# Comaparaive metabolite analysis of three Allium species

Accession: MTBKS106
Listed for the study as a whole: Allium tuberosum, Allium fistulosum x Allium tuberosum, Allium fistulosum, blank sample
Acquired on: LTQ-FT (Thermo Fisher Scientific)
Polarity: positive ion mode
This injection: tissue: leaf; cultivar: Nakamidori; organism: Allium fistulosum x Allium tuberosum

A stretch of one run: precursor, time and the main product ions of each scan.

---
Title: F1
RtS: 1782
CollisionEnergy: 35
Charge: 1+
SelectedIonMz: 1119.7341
msms:
  1103.044: 14
  1099.744: 100
  1071.337: 10
  1021.925: 51
  957.492: 6
  915.384: 40
  904.234: 22
  882.387: 33
  745.271: 21
  727.167: 21
  617.562: 9
  342.160: 6

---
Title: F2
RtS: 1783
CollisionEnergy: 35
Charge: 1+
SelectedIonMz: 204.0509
msms:
  201.957: 2
  197.185: 5
  193.984: 18
  192.794: 14
  191.791: 23
  185.918: 5
  184.877: 8
  183.189: 43
  180.810: 32
  178.977: 9
  177.083: 47
  176.028: 100
  169.101: 25
  167.215: 8
  166.193: 26
  162.981: 33
  162.190: 11
  159.952: 19
  157.160: 5
  155.963: 6
  148.137: 9
  146.119: 8
  143.983: 4
  138.006: 2
  131.902: 3
  121.091: 7

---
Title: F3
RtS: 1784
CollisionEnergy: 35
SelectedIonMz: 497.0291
msms:
  482.004: 12
  480.887: 9
  480.067: 29
  479.082: 100
  478.168: 44
  469.458: 9
  465.163: 16
  462.199: 8
  455.931: 25
  450.826: 8
  441.227: 19
  440.193: 12
  437.201: 9
  425.009: 9
  423.926: 13
  422.874: 11
  416.232: 8
  415.389: 12
  407.724: 9
  406.781: 14
  397.394: 10
  375.244: 19
  371.132: 10
  335.153: 10
  333.350: 15
  329.043: 45
  301.206: 24
  163.205: 10

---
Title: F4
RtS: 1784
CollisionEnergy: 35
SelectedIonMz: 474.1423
msms:
  465.066: 6
  459.329: 4
  458.266: 9
  457.153: 7
  456.291: 7
  446.100: 3
  433.028: 100
  427.854: 28
  414.109: 4
  404.843: 1
  404.139: 2
  400.865: 1
  400.184: 2
  394.200: 3
  393.047: 2
  389.295: 2
  387.063: 10
  386.061: 14
  384.977: 4
  374.404: 2
  364.010: 1
  339.814: 1
  329.209: 1
  311.719: 8
  309.973: 5
  308.231: 2
  300.157: 1
  273.150: 1

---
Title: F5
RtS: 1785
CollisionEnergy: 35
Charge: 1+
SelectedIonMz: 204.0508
msms:
  197.123: 3
  195.171: 7
  194.025: 5
  193.131: 19
  189.925: 16
  189.091: 30
  186.060: 11
  183.997: 33
  182.998: 78
  176.974: 81
  176.089: 100
  175.142: 11
  174.205: 7
  173.092: 4
  172.205: 13
  171.014: 10
  166.964: 28
  165.910: 20
  163.110: 35
  157.943: 8
  144.053: 16
  138.167: 6
  136.034: 7
  95.943: 5

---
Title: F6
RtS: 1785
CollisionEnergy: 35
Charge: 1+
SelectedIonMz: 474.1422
msms:
  465.030: 2
  459.035: 3
  458.021: 3
  456.229: 5
  455.355: 2
  443.416: 1
  437.934: 1
  433.042: 100
  430.353: 2
  428.063: 20
  427.018: 2
  414.722: 1
  394.242: 1
  393.046: 2
  387.073: 5
  386.107: 5
  385.014: 2
  384.219: 2
  383.403: 2
  350.164: 1
  311.975: 4
  311.150: 2
  309.783: 4
  302.814: 1
  301.955: 3
  287.041: 1
  278.196: 1

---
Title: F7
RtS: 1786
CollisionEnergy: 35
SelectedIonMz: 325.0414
msms:
  309.139: 1
  307.131: 1
  279.012: 2
  269.178: 10
  268.208: 100
  212.129: 3

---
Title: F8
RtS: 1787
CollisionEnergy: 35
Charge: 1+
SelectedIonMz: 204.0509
msms:
  194.989: 15
  194.070: 19
  190.883: 13
  188.995: 28
  187.157: 7
  186.213: 10
  184.229: 20
  182.968: 30
  180.901: 22
  179.094: 4
  177.037: 100
  176.083: 92
  175.197: 3
  174.012: 3
  169.107: 3
  167.142: 20
  166.121: 7
  163.991: 2
  163.016: 16
  161.893: 5
  155.940: 16
  152.034: 4
  148.998: 5
  139.992: 17
  138.141: 9
  134.040: 3
  100.098: 5
  72.923: 7

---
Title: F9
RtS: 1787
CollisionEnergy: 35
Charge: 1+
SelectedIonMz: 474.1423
msms:
  464.806: 3
  459.097: 1
  458.041: 1
  456.181: 2
  455.500: 2
  451.327: 1
  444.421: 1
  433.020: 100
  429.043: 1
  428.031: 12
  414.855: 2
  409.311: 2
  389.099: 2
  388.007: 1
  387.090: 3
  386.117: 4
  385.118: 2
  384.046: 2
  311.679: 2
  310.079: 1
  301.791: 2

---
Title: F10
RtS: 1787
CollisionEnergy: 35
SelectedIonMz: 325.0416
msms:
  309.053: 1
  307.169: 1
  282.009: 1
  279.057: 3
  269.234: 11
  268.111: 100
  212.166: 4

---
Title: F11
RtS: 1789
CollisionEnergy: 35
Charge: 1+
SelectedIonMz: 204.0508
msms:
  201.187: 7
  195.090: 47
  189.232: 30
  187.999: 10
  185.858: 40
  183.169: 30
  179.166: 11
  177.072: 58
  175.918: 100
  174.150: 4
  169.030: 4
  168.045: 63
  167.143: 10
  166.098: 9
  163.071: 10
  160.844: 7
  148.195: 5
  146.947: 16
  127.109: 24
  125.885: 7
  123.128: 13
  121.026: 7
  105.962: 4

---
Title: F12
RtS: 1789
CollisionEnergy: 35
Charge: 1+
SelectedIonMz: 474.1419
msms:
  470.894: 1
  459.010: 2
  458.141: 3
  456.264: 2
  455.350: 2
  442.024: 1
  433.000: 100
  427.947: 12
  427.312: 2
  415.240: 1
  411.452: 2
  404.076: 1
  402.983: 2
  398.318: 1
  394.060: 2
  388.121: 1
  386.953: 2
  385.991: 2
  385.115: 1
  368.741: 1
  336.975: 1
  312.184: 1
  311.366: 2
  309.821: 2
  301.904: 2

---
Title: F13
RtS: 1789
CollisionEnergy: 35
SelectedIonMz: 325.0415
msms:
  309.176: 1
  307.079: 1
  281.984: 1
  278.994: 2
  269.110: 12
  268.161: 100
  212.096: 2

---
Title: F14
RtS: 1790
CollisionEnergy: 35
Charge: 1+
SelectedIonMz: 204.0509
msms:
  200.238: 14
  199.100: 9
  186.019: 16
  185.005: 16
  184.067: 25
  183.169: 28
  179.177: 5
  177.145: 31
  175.946: 100
  174.038: 8
  173.000: 6
  170.019: 11
  167.967: 9
  167.067: 13
  166.117: 10
  162.939: 28
  162.117: 6
  161.020: 3
  160.059: 8
  157.986: 7
  148.048: 14
  146.973: 5
  146.095: 8
  143.151: 7
  134.067: 4
  126.944: 8
  125.877: 3
  87.000: 4

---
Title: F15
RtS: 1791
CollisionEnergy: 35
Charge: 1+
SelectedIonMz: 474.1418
msms:
  464.970: 1
  459.069: 2
  458.207: 5
  457.277: 2
  456.235: 4
  455.238: 2
  450.090: 1
  438.408: 1
  432.952: 100
  428.975: 2
  427.855: 16
  417.835: 1
  412.198: 2
  393.452: 1
  388.976: 1
  388.175: 2
  387.066: 3
  386.001: 3
  385.020: 1
  369.221: 1
  327.383: 1
  312.127: 5
  309.697: 3
  308.113: 1
  301.980: 1

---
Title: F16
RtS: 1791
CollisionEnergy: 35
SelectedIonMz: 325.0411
msms:
  309.102: 1
  278.891: 3
  269.218: 11
  268.167: 100
  212.248: 4

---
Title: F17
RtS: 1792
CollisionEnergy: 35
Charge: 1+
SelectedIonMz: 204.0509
msms:
  197.116: 12
  195.169: 11
  191.898: 25
  189.009: 19
  186.973: 14
  186.130: 14
  178.212: 7
  177.053: 43
  176.024: 100
  174.047: 26
  168.993: 13
  168.099: 12
  167.063: 3
  166.206: 4
  163.198: 8
  161.124: 15
  159.157: 6
  158.102: 10
  155.850: 4
  140.013: 12
  134.926: 12
  133.046: 5
  119.159: 2
  84.054: 8
  73.097: 4
  70.981: 4

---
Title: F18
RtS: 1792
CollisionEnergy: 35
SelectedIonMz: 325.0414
msms:
  307.086: 1
  279.011: 3
  269.152: 11
  268.188: 100
  212.116: 3

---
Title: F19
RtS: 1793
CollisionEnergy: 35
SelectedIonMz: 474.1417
msms:
  464.392: 4
  460.095: 3
  458.858: 6
  458.067: 7
  456.160: 4
  455.378: 8
  432.945: 100
  428.753: 2
  427.991: 27
  421.137: 2
  408.451: 2
  393.988: 5
  392.859: 3
  391.478: 2
  388.057: 4
  386.977: 7
  386.084: 10
  384.987: 4
  380.938: 2
  368.137: 3
  318.088: 3
  311.951: 11
  311.035: 3
  309.898: 16
  309.091: 3
  307.924: 2
  301.915: 3
  220.027: 2

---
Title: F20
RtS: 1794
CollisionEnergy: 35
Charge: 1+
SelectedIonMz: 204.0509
msms:
  195.967: 2
  192.064: 4
  189.189: 25
  183.108: 4
  178.971: 4
  177.002: 59
  176.021: 100
  174.096: 22
  172.859: 5
  170.028: 8
  168.034: 12
  166.864: 3
  163.050: 24
  161.209: 8
  159.968: 2
  158.065: 24
  156.009: 2
  148.065: 5
  147.189: 4
  143.176: 2
  141.024: 6
  138.128: 16
  135.975: 4
  132.918: 3
  132.058: 4
  129.971: 4
  118.124: 4
  102.901: 2

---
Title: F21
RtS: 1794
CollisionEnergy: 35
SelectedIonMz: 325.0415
msms:
  309.170: 2
  306.952: 1
  282.119: 1
  279.108: 6
  269.275: 14
  268.182: 100
  212.155: 3

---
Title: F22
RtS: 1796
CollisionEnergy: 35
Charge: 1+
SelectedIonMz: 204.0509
msms:
  198.182: 6
  195.240: 8
  192.039: 22
  189.072: 21
  184.203: 4
  182.792: 19
  180.870: 28
  178.017: 14
  176.955: 44
  175.946: 100
  174.135: 8
  169.999: 8
  166.987: 16
  166.129: 20
  164.100: 6
  163.065: 42
  161.942: 15
  160.140: 10
  155.870: 7
  151.158: 6
  143.061: 9
  139.819: 9
  138.071: 7
  137.006: 4
  132.886: 3
  126.046: 5
  120.951: 6
  119.086: 4

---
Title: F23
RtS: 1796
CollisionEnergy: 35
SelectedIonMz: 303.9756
msms:
  298.250: 7
  297.046: 5
  295.104: 5
  293.711: 7
  286.328: 27
  285.186: 19
  283.076: 13
  277.979: 9
  271.041: 4
  267.234: 7
  262.955: 29
  262.258: 8
  260.090: 4
  259.016: 4
  248.055: 7
  246.159: 33
  245.121: 100
  224.124: 4
  217.905: 5
  206.967: 4
  204.958: 11
  202.057: 4
  201.171: 4
  198.145: 9
  188.118: 8
  187.050: 41
  185.082: 33
  165.173: 8

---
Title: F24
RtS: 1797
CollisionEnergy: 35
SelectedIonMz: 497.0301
msms:
  481.845: 17
  480.875: 9
  480.051: 19
  479.066: 100
  477.982: 23
  473.826: 20
  465.034: 24
  460.248: 15
  455.883: 89
  454.446: 11
  453.661: 14
  451.105: 16
  435.085: 11
  419.283: 8
  416.309: 11
  407.096: 28
  405.189: 13
  403.101: 21
  396.194: 7
  388.795: 9
  375.174: 21
  354.876: 12
  352.980: 10
  335.230: 14
  329.140: 8
  317.064: 7
  302.155: 8
  301.145: 12

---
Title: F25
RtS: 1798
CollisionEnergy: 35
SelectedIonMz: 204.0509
msms:
  194.069: 2
  189.144: 7
  188.123: 18
  186.149: 10
  182.847: 18
  178.906: 1
  177.158: 46
  176.013: 100
  173.907: 5
  169.079: 23
  167.980: 6
  166.961: 13
  166.101: 33
  165.116: 1
  162.877: 27
  162.205: 7
  160.959: 3
  159.976: 1
  157.973: 1
  149.083: 4
  147.916: 2
  143.100: 2
  140.140: 17
  132.090: 11
  99.928: 7

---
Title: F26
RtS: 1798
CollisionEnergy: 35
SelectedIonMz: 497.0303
msms:
  489.542: 9
  488.241: 29
  479.232: 100
  478.370: 44
  474.780: 12
  473.577: 13
  471.061: 9
  453.972: 10
  452.846: 13
  451.004: 10
  450.283: 13
  444.078: 10
  442.429: 16
  433.510: 9
  424.852: 25
  415.457: 24
  414.018: 11
  407.136: 12
  399.323: 9
  386.371: 18
  375.332: 11
  369.283: 13
  346.962: 18
  335.154: 32
  333.266: 14
  273.176: 9
  261.329: 9
  249.314: 13

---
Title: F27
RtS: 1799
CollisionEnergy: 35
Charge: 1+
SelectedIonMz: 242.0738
msms:
  232.884: 22
  225.047: 5
  224.173: 100
  221.171: 53
  218.198: 10
  213.983: 23
  208.790: 6
  206.011: 24
  205.006: 26
  203.972: 8
  201.847: 4
  201.036: 35
  199.937: 16
  199.125: 5
  197.953: 5
  197.002: 11
  196.197: 11
  186.794: 13
  184.224: 4
  178.032: 4
  170.144: 12
  168.990: 3
  157.144: 4
  150.102: 9
  130.057: 9
  123.132: 11
  106.007: 7
  72.048: 4

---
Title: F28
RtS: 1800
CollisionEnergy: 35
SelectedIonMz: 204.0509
msms:
  198.991: 9
  196.876: 8
  195.819: 7
  188.994: 14
  187.181: 8
  186.090: 29
  183.019: 26
  180.059: 14
  178.969: 24
  177.029: 97
  175.926: 100
  175.031: 10
  173.210: 7
  169.960: 12
  169.093: 13
  166.072: 6
  162.933: 9
  162.060: 3
  160.997: 8
  160.098: 5
  147.094: 6
  143.135: 5
  140.148: 18
  138.110: 13
  133.059: 8
  131.927: 22
  114.042: 8
  97.091: 9

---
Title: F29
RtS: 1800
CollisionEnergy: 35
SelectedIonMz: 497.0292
msms:
  483.195: 10
  482.045: 9
  481.292: 21
  480.263: 19
  479.397: 100
  478.503: 54
  476.147: 14
  473.885: 10
  472.943: 10
  455.816: 86
  454.657: 16
  452.169: 20
  451.023: 19
  441.036: 14
  440.042: 9
  438.817: 12
  433.198: 12
  429.103: 11
  419.440: 13
  410.776: 11
  408.936: 22
  398.963: 10
  387.680: 10
  355.078: 12
  337.071: 9
  335.128: 30
  333.061: 15
  325.176: 11

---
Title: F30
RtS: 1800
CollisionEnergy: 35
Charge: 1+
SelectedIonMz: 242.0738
msms:
  235.015: 5
  234.171: 17
  233.158: 7
  225.934: 5
  225.229: 11
  224.102: 100
  221.215: 24
  218.860: 17
  214.215: 12
  210.114: 16
  206.958: 5
  206.143: 20
  203.988: 43
  201.074: 35
  199.926: 7
  199.197: 8
  198.137: 7
  181.064: 3
  165.835: 14
  162.068: 7
  158.059: 6
  154.861: 5
  116.097: 6
  105.104: 10
  102.129: 7
  91.071: 5
  88.055: 6
  81.995: 3

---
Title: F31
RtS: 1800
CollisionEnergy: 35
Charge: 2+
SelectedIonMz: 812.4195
msms:
  1224.579: 2
  1223.572: 6
  1222.557: 6
  1167.547: 5
  1166.573: 15
  1165.565: 13
  1164.525: 7
  1067.536: 6
  1066.516: 6
  1065.508: 3
  996.466: 3
  802.716: 9
  795.083: 3
  794.257: 9
  789.494: 7
  788.793: 21
  738.501: 6
  737.589: 100
  736.883: 58
  728.675: 6
  724.011: 5
  723.180: 14
  682.077: 5
  681.092: 36
  680.397: 27
  667.159: 11
  666.272: 10
  308.240: 3

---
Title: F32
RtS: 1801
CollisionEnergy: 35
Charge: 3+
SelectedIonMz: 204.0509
msms:
  328.236: 8
  235.452: 5
  195.137: 14
  194.343: 6
  193.366: 6
  192.509: 47
  186.151: 5
  184.085: 14
  183.018: 65
  181.169: 18
  178.074: 14
  177.075: 56
  176.113: 100
  174.074: 15
  168.023: 34
  165.893: 6
  163.074: 18
  162.298: 8
  161.290: 15
  157.192: 16
  156.098: 6
  148.197: 6
  142.978: 5
  141.073: 13
  139.753: 12
  138.249: 14
  132.973: 21
  121.116: 6

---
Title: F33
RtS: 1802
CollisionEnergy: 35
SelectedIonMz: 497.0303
msms:
  481.919: 8
  481.089: 29
  479.082: 100
  478.182: 28
  464.156: 6
  460.539: 9
  455.989: 49
  455.360: 7
  453.893: 13
  452.908: 5
  451.984: 7
  451.272: 17
  441.899: 9
  439.082: 12
  428.218: 7
  415.793: 7
  410.972: 6
  408.976: 9
  407.275: 6
  391.126: 5
  367.966: 7
  362.806: 11
  333.192: 10
  311.159: 5
  301.133: 6
  295.229: 7
  283.007: 6
  253.070: 7

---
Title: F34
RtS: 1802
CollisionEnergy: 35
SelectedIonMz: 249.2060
msms:
  245.972: 6
  242.133: 4
  240.044: 3
  238.907: 6
  233.952: 6
  233.157: 10
  230.999: 11
  226.039: 2
  224.028: 4
  223.063: 20
  221.963: 7
  220.923: 32
  218.954: 2
  217.029: 6
  208.047: 26
  207.149: 5
  206.173: 17
  205.098: 100
  204.075: 4
  203.251: 3
  193.038: 7
  175.031: 5
  173.056: 69
  161.189: 2
  121.024: 2
  116.962: 7
  114.940: 22
  100.952: 2

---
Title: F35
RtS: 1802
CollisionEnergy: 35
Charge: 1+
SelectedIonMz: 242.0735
msms:
  233.163: 14
  225.271: 18
  224.088: 74
  223.110: 6
  221.061: 50
  219.025: 31
  215.171: 12
  209.121: 9
  206.143: 17
  205.165: 36
  203.957: 28
  201.898: 5
  201.000: 100
  196.222: 6
  194.878: 13
  185.138: 23
  182.808: 9
  180.061: 19
  179.180: 17
  176.943: 9
  171.168: 7
  168.062: 8
  166.207: 31
  160.143: 10
  144.981: 8
  123.971: 7
  102.132: 13
  97.965: 6

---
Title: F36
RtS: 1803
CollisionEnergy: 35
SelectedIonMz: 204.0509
msms:
  197.096: 7
  193.886: 5
  189.234: 28
  187.071: 9
  186.160: 28
  182.983: 12
  177.944: 4
  177.011: 58
  175.994: 100
  173.855: 4
  169.142: 10
  167.108: 6
  166.107: 12
  162.881: 42
  161.998: 12
  157.919: 6
  155.041: 3
  148.904: 2
  147.949: 14
  146.975: 15
  145.006: 9
  141.165: 5
  140.059: 16
  138.930: 2
  138.102: 19
  133.144: 4
  132.101: 16
  77.081: 6

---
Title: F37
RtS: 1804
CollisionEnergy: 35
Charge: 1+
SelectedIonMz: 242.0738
msms:
  232.947: 42
  228.741: 19
  225.143: 21
  224.099: 81
  219.977: 10
  218.786: 25
  216.108: 11
  214.164: 15
  213.136: 13
  212.254: 34
  206.119: 33
  205.062: 10
  203.932: 38
  200.945: 100
  199.831: 8
  186.216: 14
  184.182: 12
  172.157: 21
  171.050: 14
  169.902: 15
  167.959: 11
  167.124: 21
  157.197: 21
  150.143: 10
  140.080: 14
  126.979: 8
  116.150: 42
  82.077: 11

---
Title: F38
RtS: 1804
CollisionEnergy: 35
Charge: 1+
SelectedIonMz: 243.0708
msms:
  234.811: 6
  234.030: 11
  226.780: 1
  226.159: 6
  225.083: 100
  221.897: 19
  216.001: 3
  212.914: 6
  212.000: 4
  209.119: 9
  207.180: 13
  202.038: 47
  198.982: 12
  198.050: 2
  182.985: 2
  182.168: 2
  175.125: 3
  171.037: 3
  169.864: 6
  167.036: 1
  154.990: 2
  153.166: 2
  142.159: 2
  121.163: 9
  110.998: 3
  107.076: 2
  102.026: 5

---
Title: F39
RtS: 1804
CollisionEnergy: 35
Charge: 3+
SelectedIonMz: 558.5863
msms:
  763.631: 2
  707.474: 4
  706.823: 4
  698.908: 2
  698.114: 3
  693.047: 3
  680.317: 4
  618.432: 2
  583.304: 4
  546.945: 25
  543.425: 3
  537.880: 3
  537.146: 3
  533.568: 2
  513.602: 2
  509.387: 7
  504.199: 1
  503.353: 20
  497.781: 2
  497.133: 3
  488.936: 2
  471.757: 100
  471.118: 9
  465.821: 15
  462.476: 73
  461.800: 8
  457.194: 1
  456.433: 11

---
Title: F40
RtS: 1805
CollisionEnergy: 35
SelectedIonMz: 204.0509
msms:
  193.183: 19
  189.188: 4
  187.831: 13
  186.092: 14
  183.781: 32
  183.107: 14
  177.831: 6
  176.908: 42
  175.954: 100
  173.981: 6
  171.858: 5
  168.072: 28
  167.129: 2
  166.085: 4
  163.870: 2
  163.077: 22
  162.145: 14
  161.119: 4
  157.972: 3
  156.053: 4
  142.023: 4
  140.088: 16
  134.100: 6
  133.093: 3
  131.959: 2
  130.866: 2
  126.156: 24

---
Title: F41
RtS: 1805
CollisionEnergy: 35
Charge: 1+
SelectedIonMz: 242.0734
msms:
  226.944: 7
  224.991: 10
  224.237: 100
  219.077: 10
  213.822: 10
  210.069: 15
  203.803: 46
  202.779: 16
  201.027: 72
  200.181: 20
  196.094: 23
  184.022: 22
  178.157: 27
  176.174: 8
  170.880: 5
  169.988: 11
  166.168: 9
  157.962: 4
  148.078: 7
  144.983: 8
  117.962: 9
  116.107: 6
  114.110: 4
  104.940: 6
  97.096: 10
  91.027: 8
  74.064: 6

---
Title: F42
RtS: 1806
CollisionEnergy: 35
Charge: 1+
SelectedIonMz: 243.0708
msms:
  241.013: 4
  235.799: 27
  235.042: 33
  227.737: 19
  225.121: 100
  222.924: 8
  220.006: 10
  217.186: 8
  215.920: 4
  215.207: 17
  214.071: 14
  207.191: 18
  205.818: 4
  202.060: 53
  200.858: 8
  199.932: 5
  198.107: 35
  184.902: 4
  183.145: 7
  178.975: 20
  173.219: 10
  171.075: 8
  159.177: 13
  157.102: 13
  154.107: 6
  153.169: 3
  145.037: 8
  129.845: 4

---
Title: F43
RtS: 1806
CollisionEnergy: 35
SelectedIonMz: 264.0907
msms:
  260.117: 1
  251.074: 2
  248.994: 100
  246.087: 7
  236.729: 2
  235.948: 4
  234.750: 1
  222.977: 3
  217.923: 14
  208.057: 1
  206.847: 1
  180.088: 2

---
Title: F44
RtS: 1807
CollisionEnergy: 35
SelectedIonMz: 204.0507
msms:
  195.139: 35
  194.144: 15
  193.020: 5
  190.223: 9
  189.105: 27
  186.122: 21
  184.000: 9
  180.972: 2
  179.045: 9
  176.855: 29
  176.098: 100
  173.956: 5
  170.070: 14
  169.109: 33
  168.133: 25
  166.888: 41
  166.114: 6
  163.147: 24
  161.853: 3
  161.161: 16
  160.001: 8
  159.008: 2
  157.919: 13
  141.107: 3
  137.971: 6
  130.053: 3
  109.130: 3
  78.103: 3

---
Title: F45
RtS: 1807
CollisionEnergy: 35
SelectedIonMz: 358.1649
msms:
  191.056: 100

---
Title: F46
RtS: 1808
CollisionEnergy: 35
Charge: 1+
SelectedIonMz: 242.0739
msms:
  233.235: 3
  224.094: 71
  215.196: 7
  213.183: 14
  212.186: 17
  206.106: 3
  204.859: 9
  204.013: 37
  200.876: 100
  198.105: 9
  197.204: 29
  196.232: 16
  183.024: 22
  177.054: 7
  167.889: 4
  167.101: 6
  155.965: 3
  146.966: 12
  133.070: 13
  129.147: 13
  123.164: 12
  117.040: 4

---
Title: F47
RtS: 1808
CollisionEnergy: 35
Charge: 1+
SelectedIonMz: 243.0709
msms:
  235.118: 44
  227.979: 8
  226.972: 17
  226.124: 15
  225.233: 98
  216.221: 40
  212.764: 20
  212.051: 7
  202.879: 6
  202.004: 100
  200.976: 15
  199.187: 20
  197.019: 21
  193.157: 16
  185.179: 7
  182.936: 7
  181.136: 4
  175.162: 11
  174.109: 6
  173.045: 15
  169.216: 14
  157.060: 4
  155.063: 17
  149.045: 3
  145.153: 22
  143.166: 12
  141.035: 4
  116.102: 8

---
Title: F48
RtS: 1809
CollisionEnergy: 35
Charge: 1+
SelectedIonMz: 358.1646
msms:
  191.087: 100

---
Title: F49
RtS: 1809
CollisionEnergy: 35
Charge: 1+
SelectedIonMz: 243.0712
msms:
  235.093: 21
  234.079: 16
  228.224: 9
  227.216: 16
  226.256: 13
  225.169: 100
  224.269: 3
  221.991: 6
  219.885: 8
  211.191: 4
  209.189: 6
  207.133: 11
  202.079: 73
  200.192: 10
  199.187: 8
  197.120: 15
  195.237: 10
  193.208: 4
  189.913: 2
  181.117: 7
  175.201: 4
  165.138: 4
  163.144: 5
  149.195: 3
  143.144: 3
  131.068: 3
  119.102: 9
  88.075: 7

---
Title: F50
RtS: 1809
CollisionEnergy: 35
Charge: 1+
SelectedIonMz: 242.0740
msms:
  236.814: 26
  232.810: 55
  230.929: 15
  225.245: 44
  218.999: 12
  214.012: 22
  210.114: 49
  206.059: 75
  204.055: 100
  201.903: 30
  198.220: 15
  193.242: 12
  186.122: 17
  185.152: 84
  177.121: 8
  169.796: 44
  168.037: 7
  167.028: 8
  164.216: 8
  154.050: 15
  102.042: 66
  100.078: 12
  88.119: 64
  74.040: 8
  73.088: 12

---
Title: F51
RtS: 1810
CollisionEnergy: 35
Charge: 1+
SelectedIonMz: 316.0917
msms:
  306.744: 33
  301.331: 9
  298.081: 100
  297.309: 18
  288.155: 87
  287.138: 28
  286.157: 17
  283.086: 7
  280.775: 14
  277.022: 27
  274.977: 69
  273.071: 57
  269.858: 11
  261.140: 43
  256.148: 7
  255.297: 6
  254.213: 14
  251.741: 23
  250.906: 26
  247.189: 6
  246.232: 23
  244.994: 9
  242.209: 25
  239.236: 7
  235.156: 13
  185.180: 10
  182.867: 9
  132.822: 8
